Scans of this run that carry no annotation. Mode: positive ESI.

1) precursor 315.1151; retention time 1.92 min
97.064:6 105.034:32 129.074:6 139.070:6 147.112:6 149.007:6 149.059:100 150.063:11 151.062:6 163.004:6 181.090:7 183.098:10 184.137:8 185.025:6 185.115:7 193.050:7 197.979:7 203.001:9 203.906:6 206.046:6 215.081:6 216.975:6 222.996:6 236.019:6 237.126:5 254.139:6 257.051:7 258.043:7 259.005:7 261.111:9 277.167:8 281.153:6 283.043:6 298.078:7

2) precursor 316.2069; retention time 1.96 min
102.092:6 105.035:38 106.036:13 118.066:8 145.929:6 149.059:100 150.060:6 159.065:6 163.080:6 165.097:6 174.077:7 176.091:11 193.081:7 194.077:6 196.090:7 199.058:6 199.097:12 200.105:6 204.096:6 207.073:8 211.073:8 216.124:11 219.106:6 220.087:6 221.097:6 229.130:6 233.077:13 234.074:7 273.061:6 275.118:8 276.085:6 296.159:6 298.174:6 299.185:6 301.193:7 316.211:56

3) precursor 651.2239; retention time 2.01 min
103.053:3 105.073:4 123.044:33 124.051:4 139.038:26 140.043:4 147.042:6 151.043:4 153.053:3 161.059:9 165.055:12 167.036:4 190.054:6 199.096:5 207.095:4 213.080:4 216.033:3 237.055:3 263.123:3 270.057:4 291.086:100 292.088:27 293.090:8 302.108:3 325.123:3 337.104:35 338.109:17 339.105:4 358.123:4 359.121:4 363.137:4 365.132:4 366.151:5 381.115:4 417.131:4 453.145:6

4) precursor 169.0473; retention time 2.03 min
94.043:8 98.969:7 99.044:6 107.047:6 109.026:32 109.064:7 110.031:11 110.067:7 110.974:6 111.007:24 111.042:7 112.013:6 113.012:6 113.963:6 114.063:6 117.038:9 121.103:9 123.074:6 124.013:8 125.054:6 126.031:18 127.036:8 135.080:7 141.054:100 142.057:27 142.097:7 149.967:6 151.052:6 151.075:23 152.146:8 153.089:7 154.027:13 159.066:8 167.070:8 167.103:7 169.049:88

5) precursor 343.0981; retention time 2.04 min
105.032:48 106.035:5 109.032:5 111.007:5 115.053:5 124.048:5 138.031:5 140.047:10 147.052:7 163.039:6 163.074:100 164.081:10 164.143:6 177.059:5 177.099:5 181.048:68 182.049:15 183.056:8 187.064:12 190.987:6 199.058:5 203.029:6 209.114:5 241.073:5 248.021:6 263.042:5 269.015:6 276.105:6 293.059:6 297.079:5 301.137:5 323.133:5 325.090:9 326.127:5 327.093:6 341.264:5

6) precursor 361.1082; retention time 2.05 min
105.032:38 106.034:8 108.022:5 123.041:5 127.038:5 137.026:5 138.026:10 140.046:8 141.050:6 141.094:5 153.053:16 154.957:5 163.075:100 164.079:16 181.049:95 181.087:5 182.052:10 183.148:5 189.052:5 193.082:6 199.057:12 199.088:5 211.068:5 231.054:5 231.132:5 263.133:5 272.024:5 274.087:6 279.073:7 325.091:24 326.098:10 327.094:5 330.143:5 343.104:12 344.112:5 355.011:5

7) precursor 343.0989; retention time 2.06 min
85.949:5 105.033:51 106.034:11 107.086:7 120.045:6 123.007:5 123.044:12 124.051:5 130.102:5 135.044:9 147.050:6 162.101:6 163.038:5 163.075:100 164.079:12 165.053:14 169.047:8 171.100:6 181.050:34 183.062:6 185.085:6 189.063:6 190.040:5 193.048:45 223.059:8 224.054:6 225.058:5 230.052:6 233.083:6 252.111:6 317.103:7 319.114:6 324.091:6 325.087:9 327.084:15 341.165:6

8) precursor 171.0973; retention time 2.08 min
92.003:3 95.087:3 97.026:2 103.037:2 103.053:2 107.082:3 109.028:13 109.064:14 109.100:3 110.069:2 111.008:10 111.042:3 112.047:3 113.059:2 123.037:3 123.087:3 125.096:2 126.030:8 127.034:3 127.074:3 129.986:2 132.055:3 141.054:79 142.056:13 143.056:3 149.957:2 150.008:3 151.041:5 151.076:5 151.130:3 152.077:3 153.091:5 154.021:8 169.049:67 169.088:3 171.098:100

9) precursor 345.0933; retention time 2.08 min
105.033:44 106.039:7 123.044:23 124.047:7 137.131:6 147.044:13 152.996:6 161.060:6 163.074:100 164.078:25 165.055:12 169.088:6 175.042:7 181.015:6 181.047:7 183.063:10 185.078:10 191.068:6 193.048:78 194.054:11 195.053:10 198.113:7 221.041:6 223.060:9 251.087:7 253.091:6 273.071:7 285.080:6 299.088:6 310.178:8 312.230:6 317.100:12 327.083:17 328.087:9 343.212:6 345.095:18

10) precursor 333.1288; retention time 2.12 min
94.038:12 94.073:7 100.991:4 105.033:15 106.036:7 107.049:8 122.040:6 125.060:6 137.059:32 148.990:6 149.059:100 149.097:9 150.059:17 165.087:6 167.039:7 167.070:45 168.080:9 171.097:10 178.058:6 183.083:7 183.145:6 190.866:6 209.008:6 213.028:7 220.102:10 230.034:6 262.108:6 263.062:6 263.130:6 271.102:11 277.094:6 295.110:11 301.103:6 305.052:7 311.009:7

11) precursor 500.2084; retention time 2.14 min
122.035:19 123.037:7 137.059:100 137.152:7 139.068:8 171.097:7 180.101:7 181.020:7 181.048:7 181.082:8 183.064:7 199.069:7 216.103:8 221.029:9 241.091:7 243.096:8 261.118:9 265.139:7 273.119:14 281.133:7 285.105:7 285.163:7 298.137:8 303.117:36 303.211:7 321.090:9 322.172:7 339.112:7 340.116:7 343.115:9 344.135:7 346.122:7 347.055:7 348.063:7 383.061:7 388.224:7

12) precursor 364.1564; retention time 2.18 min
103.023:12 105.033:10 106.037:11 110.035:17 117.956:11 121.062:14 139.037:14 154.064:21 165.079:18 167.113:13 167.182:13 181.052:12 182.043:12 182.121:12 185.079:100 186.083:21 193.047:11 210.067:12 223.085:12 234.116:12 235.069:12 239.027:11 243.091:12 245.031:11 253.059:12 268.064:12 272.099:12 274.087:11 284.090:14 285.281:11 296.125:15 298.081:11 307.156:18 343.217:12 345.105:12 347.160:20

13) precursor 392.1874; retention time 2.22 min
103.054:6 106.041:4 107.047:13 108.051:5 110.073:4 115.053:3 121.064:4 123.042:8 124.084:3 129.072:4 133.065:4 139.042:4 147.043:3 150.047:4 151.040:6 162.072:4 163.074:5 167.069:39 173.059:4 180.084:4 191.089:4 195.101:14 205.076:5 209.080:4 213.058:4 213.111:100 214.114:16 216.068:3 219.053:3 221.082:4 245.000:4 269.012:3 303.082:9 303.135:4 309.111:4 313.107:4

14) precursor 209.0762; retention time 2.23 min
93.067:4 99.041:5 103.057:4 105.031:4 105.070:11 107.084:4 108.083:4 131.088:4 135.060:4 135.076:5 139.041:4 142.028:5 145.100:4 147.086:4 149.058:20 150.066:5 151.113:5 152.043:6 153.087:5 161.060:4 162.053:4 165.015:4 165.127:4 166.062:4 169.121:7 175.099:4 178.063:10 181.086:6 189.127:7 192.074:4 192.102:4 193.125:4 194.058:13 207.097:4 207.142:8 209.077:100

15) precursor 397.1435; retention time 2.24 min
107.051:4 147.117:5 149.060:8 152.046:3 162.968:4 167.068:31 168.076:7 170.056:4 172.095:3 184.067:7 185.086:5 193.056:4 209.039:3 209.077:100 210.079:33 211.096:5 212.092:4 213.113:7 227.091:4 243.090:4 266.082:4 269.064:4 278.134:4 290.104:4 299.092:4 311.166:4 313.063:4 314.119:4 332.111:4 333.133:4 345.136:14 346.135:6 347.136:4 363.103:4 378.133:4 397.147:7

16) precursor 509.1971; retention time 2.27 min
131.048:8 155.084:9 165.070:9 182.073:8 183.084:20 197.099:10 207.078:12 210.064:16 211.074:93 212.075:25 215.078:8 225.089:13 226.093:10 227.088:12 229.101:10 234.095:11 235.074:15 237.092:12 251.052:8 251.108:10 253.088:15 265.120:12 267.108:16 269.120:10 271.100:8 271.136:10 275.105:21 293.118:26 311.125:100 312.128:33 329.143:9 337.101:10 347.149:48 365.129:11 383.128:10 507.145:9

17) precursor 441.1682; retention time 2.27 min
107.086:6 123.048:6 149.094:6 154.092:6 165.051:6 167.075:6 181.042:6 183.097:8 187.037:6 194.992:6 197.051:6 197.114:6 207.101:6 223.085:7 229.083:6 231.093:7 233.074:6 237.104:7 239.092:13 240.092:6 241.100:6 245.040:9 245.090:12 245.143:6 253.059:8 262.173:11 267.126:11 274.077:6 290.154:7 369.174:7 383.218:6 393.124:6 402.211:8 423.099:7 439.150:6 441.171:100

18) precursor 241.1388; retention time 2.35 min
95.089:7 105.032:7 107.083:7 109.061:8 112.082:8 117.094:7 123.120:8 128.069:6 133.062:6 139.108:7 141.093:7 149.062:9 149.093:6 151.079:6 152.061:8 161.096:7 163.036:7 163.072:21 164.076:6 165.058:8 167.105:7 169.119:6 183.102:7 185.107:7 197.049:8 199.080:7 205.080:6 205.117:6 207.134:23 222.124:7 222.160:7 225.108:7 226.118:6 227.088:7 235.027:7 241.140:100

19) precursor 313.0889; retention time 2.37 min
105.034:51 108.022:7 108.995:7 112.993:8 129.040:7 149.058:100 150.064:13 151.037:13 153.045:8 155.017:8 155.108:8 162.998:7 168.004:8 168.102:7 189.996:8 193.094:8 193.155:9 197.157:9 198.127:8 211.079:8 213.161:9 219.071:8 223.130:8 226.044:8 232.076:8 255.027:8 260.023:9 262.156:8 265.113:9 267.004:8 293.114:8 294.168:8 295.077:8 295.126:8 297.162:8 311.144:14

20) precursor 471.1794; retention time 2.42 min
106.035:8 121.025:9 121.062:8 123.891:7 143.070:7 151.072:9 155.064:15 181.047:7 185.049:7 193.045:9 201.991:9 203.058:9 208.129:7 209.022:8 209.074:22 210.098:9 226.088:7 231.105:9 241.045:7 241.072:7 243.082:27 261.113:8 278.120:10 281.133:12 283.154:10 284.151:13 287.143:8 293.099:12 317.064:13 319.103:9 325.159:7 327.126:8 358.134:7 365.144:7 396.153:8 471.182:100

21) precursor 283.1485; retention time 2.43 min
99.045:3 101.059:2 103.073:2 110.088:2 111.041:3 121.064:2 131.085:2 133.030:2 149.131:2 163.066:2 164.061:2 165.088:2 167.108:2 177.058:2 177.165:3 180.163:2 183.870:2 193.093:2 209.119:5 211.096:3 212.045:2 213.112:2 217.101:2 221.100:2 247.135:6 251.099:3 263.091:2 264.082:2 264.127:3 265.139:16 266.079:2 267.119:3 267.158:2 281.101:3 281.134:10 283.151:100

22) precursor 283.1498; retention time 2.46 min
106.043:4 107.086:6 117.068:4 128.060:4 159.079:4 165.094:4 169.086:4 175.107:4 176.169:4 178.085:4 187.117:4 197.065:4 201.125:5 206.063:4 206.121:4 207.104:4 208.083:4 216.004:5 217.120:7 218.060:4 222.080:4 227.075:17 229.115:4 233.083:4 236.083:4 247.132:5 251.084:31 251.213:4 253.056:4 260.089:5 261.099:4 263.088:5 265.140:9 266.138:5 281.136:15 283.150:100

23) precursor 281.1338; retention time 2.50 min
91.049:8 106.088:9 115.952:7 121.099:7 123.114:8 133.064:8 137.029:7 143.085:7 149.021:12 164.077:7 168.066:7 170.116:8 176.037:8 181.088:7 183.054:8 183.104:8 187.076:8 190.987:7 200.086:7 209.126:7 217.087:7 217.121:7 221.024:7 229.163:7 241.082:7 247.164:7 250.067:8 251.084:9 257.089:8 259.060:9 264.163:7 265.140:27 265.230:8 266.209:9 279.120:29 281.135:100

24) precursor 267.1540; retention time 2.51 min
105.069:6 109.062:3 119.082:3 123.118:3 129.065:3 133.066:3 141.091:3 143.092:3 145.100:3 152.061:3 159.120:3 161.055:3 165.083:3 167.075:3 169.090:3 173.094:4 185.212:3 187.073:3 187.106:3 191.017:3 191.109:3 193.085:4 197.082:3 209.113:9 227.124:3 231.136:4 248.136:4 249.109:4 249.147:7 250.042:3 251.065:3 251.126:5 263.268:3 265.101:3 265.143:17 267.155:100

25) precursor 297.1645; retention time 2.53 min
103.037:6 105.033:9 109.099:7 117.063:6 124.137:6 127.112:7 133.047:6 135.044:7 135.077:6 145.063:8 151.108:8 163.076:11 174.090:10 181.079:7 189.071:6 193.065:8 195.108:6 203.070:19 203.109:11 213.039:8 221.108:11 227.067:8 233.068:6 233.115:7 242.049:8 243.064:11 245.148:10 248.074:7 251.104:13 257.246:26 278.125:6 279.125:12 279.169:6 281.082:7 287.057:6 297.166:100

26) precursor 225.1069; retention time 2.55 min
105.066:10 109.066:11 111.043:11 121.099:9 123.076:13 125.095:9 126.895:11 127.074:18 127.110:9 138.029:10 139.108:26 140.108:11 149.060:10 159.073:13 159.971:11 161.131:16 163.112:9 163.939:9 164.067:13 165.120:14 166.071:11 171.045:10 178.088:10 179.109:9 180.083:11 181.056:11 183.059:9 189.088:12 193.094:11 205.076:9 205.123:10 207.061:22 207.104:21 209.112:21 209.154:17 225.109:100

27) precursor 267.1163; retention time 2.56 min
91.052:21 97.030:20 103.057:24 104.062:17 107.088:18 125.094:19 149.092:19 150.067:23 151.037:19 152.075:18 162.091:21 167.106:30 169.088:18 173.092:20 177.162:19 179.068:22 187.071:20 191.099:22 191.143:25 202.113:17 203.144:19 207.138:20 210.124:21 213.110:19 220.078:18 220.102:18 221.116:18 222.047:22 232.130:17 245.065:18 248.168:19 249.145:84 251.117:26 265.098:31 265.141:45 267.120:100

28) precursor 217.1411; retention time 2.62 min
94.071:7 95.086:13 97.102:14 98.975:8 101.061:7 107.091:10 113.095:17 114.099:8 125.095:24 126.043:13 128.069:9 131.002:7 131.106:18 133.064:7 135.051:8 137.024:8 143.070:7 144.114:8 147.115:8 149.055:10 155.114:8 157.070:8 159.108:7 163.042:9 165.079:7 169.018:7 181.083:10 185.161:8 189.071:8 197.054:7 199.094:13 200.102:8 201.107:8 205.091:7 207.081:7 217.142:100

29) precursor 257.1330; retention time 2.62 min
91.056:7 99.044:9 104.079:7 105.068:6 111.079:6 119.086:7 123.111:7 125.060:9 127.051:8 127.072:8 137.094:7 139.042:8 139.117:7 149.093:7 151.040:9 152.137:7 160.080:7 160.123:7 163.074:26 167.109:11 169.121:7 171.063:8 177.092:17 186.062:9 193.020:7 193.155:7 205.093:7 207.132:7 209.117:7 211.059:7 222.156:6 223.097:11 226.032:7 238.152:7 255.126:7 257.135:100

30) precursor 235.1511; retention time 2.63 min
91.052:8 97.100:20 107.084:14 109.064:7 115.053:14 123.076:7 125.096:100 126.099:8 128.061:9 131.088:9 143.035:9 143.105:33 144.107:9 145.062:21 152.115:8 157.043:8 159.077:7 163.062:8 167.069:8 175.123:8 177.086:8 179.108:7 181.093:9 189.083:12 190.063:14 192.071:13 193.003:9 196.084:8 201.099:8 205.091:11 217.087:14 217.140:62 218.145:10 219.098:19 231.060:9 233.130:8

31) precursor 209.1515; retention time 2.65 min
99.043:36 99.080:16 101.056:17 103.089:17 105.033:28 105.067:26 107.084:50 108.089:18 109.059:19 109.101:30 111.076:18 113.112:19 114.972:18 115.053:25 123.081:41 125.092:17 133.100:45 135.078:25 137.097:17 138.098:20 147.079:17 147.116:19 148.079:19 149.062:22 149.130:35 151.079:16 151.110:100 153.090:65 155.100:16 174.143:16 176.090:19 183.078:30 187.103:18 193.119:21 207.101:34 207.137:29

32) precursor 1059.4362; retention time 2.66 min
179.052:1 187.074:2 189.089:2 204.078:1 205.085:1 219.100:4 221.116:1 231.102:2 233.116:2 237.110:1 249.111:100 250.114:16 251.124:6 267.122:80 268.125:9 269.127:2 315.154:2 421.184:4 422.190:2 429.174:3

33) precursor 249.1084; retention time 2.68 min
95.088:5 102.052:6 115.054:11 116.060:8 117.065:8 118.066:6 128.062:10 129.067:15 131.047:10 142.071:5 144.054:5 145.099:7 146.992:6 149.093:6 156.056:6 159.045:9 167.103:6 177.092:9 179.107:6 185.117:6 185.217:6 187.075:20 189.091:9 199.078:7 204.076:13 207.112:5 212.144:5 215.124:5 219.100:8 222.118:6 231.051:6 231.103:12 231.139:9 246.018:5 247.096:5 249.110:100

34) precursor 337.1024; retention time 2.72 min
97.028:5 110.035:7 115.004:6 131.085:6 139.077:8 149.104:5 157.120:7 181.052:6 197.122:8 204.176:6 216.975:6 217.048:6 219.053:6 221.112:6 227.130:6 237.165:7 240.147:5 241.070:6 244.123:5 249.143:6 257.073:5 257.258:6 259.168:5 275.089:7 280.130:6 294.130:7 295.086:8 295.188:5 300.152:5 321.135:5 335.096:6 335.141:13 335.185:4 335.225:5 337.103:100

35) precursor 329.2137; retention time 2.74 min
95.083:3 105.033:3 122.037:3 125.097:3 137.055:5 141.087:2 149.059:23 155.103:6 158.092:7 175.117:11 189.122:3 203.065:2 207.060:4 209.115:4 225.085:3 241.092:3 249.100:4 249.159:2 253.093:3 275.163:4 277.175:2 291.154:3 294.180:4 297.173:3 298.120:3 299.043:3 299.114:2 301.105:3 311.126:3 311.213:3 312.191:5 313.193:3 317.052:3 320.113:2 327.212:10 329.217:100

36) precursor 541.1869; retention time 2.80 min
138.031:7 140.047:8 143.001:8 147.045:10 151.050:9 153.052:15 166.056:7 167.069:7 172.068:7 181.048:100 182.050:10 188.123:9 199.061:24 200.061:12 209.080:7 211.097:8 214.068:7 223.094:10 243.157:19 253.118:9 265.102:11 281.133:23 283.151:59 289.110:14 290.103:8 301.092:8 307.115:8 307.149:7 325.089:11 331.154:35 332.157:10 343.103:44 344.097:10 345.109:8 373.085:7 442.030:8

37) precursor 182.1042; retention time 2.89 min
100.991:1 101.095:1 107.069:8 145.121:1 163.132:100 164.135:8 182.105:24

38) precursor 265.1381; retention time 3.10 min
105.067:3 107.048:2 109.101:2 111.078:2 115.055:3 116.066:2 119.084:2 121.101:3 123.079:2 137.991:3 141.089:2 154.068:2 155.105:11 157.100:3 163.110:4 167.107:4 173.060:4 173.099:3 185.124:2 191.102:4 203.140:4 205.121:4 209.115:12 210.120:5 213.120:3 219.088:3 221.153:4 225.037:5 228.072:3 229.141:7 231.135:4 236.119:2 247.083:4 249.148:13 263.122:6 265.140:100

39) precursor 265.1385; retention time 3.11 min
97.064:7 99.040:6 101.076:7 102.040:6 106.064:6 107.084:6 109.101:8 123.081:7 129.055:7 131.022:7 145.099:6 149.098:13 155.102:9 162.053:7 165.089:6 167.104:6 169.913:8 173.115:7 178.061:6 184.093:6 191.102:6 193.048:6 195.115:6 207.138:6 209.116:33 210.123:8 223.130:7 227.034:6 229.140:16 230.019:7 231.136:14 233.123:7 246.145:6 249.148:27 263.124:19 265.140:100

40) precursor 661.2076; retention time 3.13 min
109.100:5 149.059:18 150.055:6 151.037:22 153.053:8 161.090:6 177.052:25 181.049:100 182.051:6 196.031:6 199.058:17 211.072:10 222.068:6 241.089:8 273.107:13 301.106:36 302.110:7 313.084:6 319.120:22 320.108:8 321.127:7 325.099:8 329.106:7 333.123:8 337.112:7 339.129:6 343.101:18 344.103:12 353.134:8 365.137:6 365.191:6 403.140:8 426.926:6 492.695:6 521.129:6 611.234:9

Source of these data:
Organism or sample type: Homo sapiens
MS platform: maXis
Preparation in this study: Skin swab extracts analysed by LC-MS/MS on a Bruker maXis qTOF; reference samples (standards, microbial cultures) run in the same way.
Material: skin swab
Data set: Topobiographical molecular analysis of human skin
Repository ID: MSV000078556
